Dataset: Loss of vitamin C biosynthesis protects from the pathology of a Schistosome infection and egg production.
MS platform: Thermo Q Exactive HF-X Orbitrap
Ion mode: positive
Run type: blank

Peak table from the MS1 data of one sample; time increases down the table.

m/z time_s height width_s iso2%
251.054 116 1.0e5 13 -
160.042 116 8.5e4 17 -
160.060 116 7.7e4 52 -
115.094 116 7.2e4 30 -
128.081 116 6.8e4 18 -
328.320 116 6.2e4 11 -
212.105 116 6.2e4 13 -
482.403 116 6.1e4 11 -
90.055 117 5.3e5 118 -
212.037 117 1.9e5 21 -
219.133 117 1.8e5 27 -
144.949 117 8.7e4 17 -
222.052 117 8.5e4 10 -
464.143 117 7.3e4 18 -
239.105 119 4.0e5 26 -
423.181 119 4.0e5 25 -
235.165 119 1.9e5 8 -
193.001 119 1.9e5 21 -
140.959 119 1.4e5 10 -
129.065 119 1.3e5 17 -
172.907 119 1.2e5 17 -
75.100 119 1.2e5 25 -
199.001 119 1.1e5 9 -
135.120 119 1.1e5 7 -
367.143 119 1.0e5 16 -
168.090 119 1.0e5 5 -
246.144 119 9.4e4 13 -
213.093 119 9.4e4 16 -
243.182 119 9.1e4 8 -
96.063 119 7.2e4 17 -
132.065 119 6.7e4 7 -
274.903 119 6.4e4 17 -
89.059 119 6.3e4 14 -
77.869 119 5.8e4 44 -
199.180 120 2.2e5 54 -
207.017 120 2.1e5 32 -
225.411 120 1.8e5 5 -
515.411 120 1.1e5 14 -
166.127 120 1.0e5 6 -
355.062 120 9.6e4 25 -
168.068 120 8.5e4 20 -
300.289 120 8.3e4 17 -
119.049 120 7.7e4 14 -
233.149 120 6.9e4 19 -
258.279 120 5.3e4 6 -
166.090 121 2.0e5 11 -
72.044 121 1.0e5 28 -
119.085 121 8.7e4 23 -
85.076 121 7.1e4 53 -
176.070 121 5.7e4 7 -
97.065 121 5.7e4 14 -
77.847 121 4.5e4 19 -
107.966 121 4.4e4 6 -
212.100 122 3.5e5 24 -
187.126 122 2.0e5 13 -
144.978 122 1.2e5 11 -
212.149 122 9.4e4 13 -
698.253 122 8.9e4 15 -
170.920 122 7.0e4 34 -
212.119 122 5.3e4 17 -
212.075 123 1.4e5 16 -
245.135 123 1.4e5 9 -
184.169 123 9.9e4 21 -
272.258 123 6.6e4 15 -
398.398 123 6.2e4 29 -
425.135 123 4.7e4 8 -
166.090 124 1.9e5 19 -
131.162 124 1.5e5 6 -
758.567 124 1.2e5 8 -
209.012 124 8.4e4 27 -
228.195 126 3.6e5 37 -
304.283 126 1.9e5 19 -
388.253 126 1.6e5 8 -
350.011 126 1.5e5 19 -
75.063 126 1.2e5 24 -
526.429 126 1.2e5 32 -
476.305 126 1.1e5 8 -
155.081 126 1.0e5 32 -
314.304 126 1.0e5 36 -
335.105 126 9.5e4 17 -
547.401 126 8.2e4 35 -
544.338 126 6.5e4 22 -
107.060 126 6.4e4 9 -
137.096 126 5.6e4 23 -
160.097 126 5.1e4 8 -
166.102 126 4.8e4 7 -
137.065 126 4.6e4 11 -
212.110 126 4.3e4 7 -
195.122 127 2.9e5 22 -
244.201 127 2.2e5 8 -
235.164 127 1.9e5 5 -
144.979 127 1.6e5 7 -
166.082 127 1.6e5 7 -
212.039 127 1.3e5 16 -
166.047 127 9.7e4 13 -
114.073 127 7.5e4 5 -
158.040 127 6.7e4 18 -
135.116 127 5.8e4 14 -
126.091 127 5.3e4 15 -
134.081 127 4.3e4 8 -
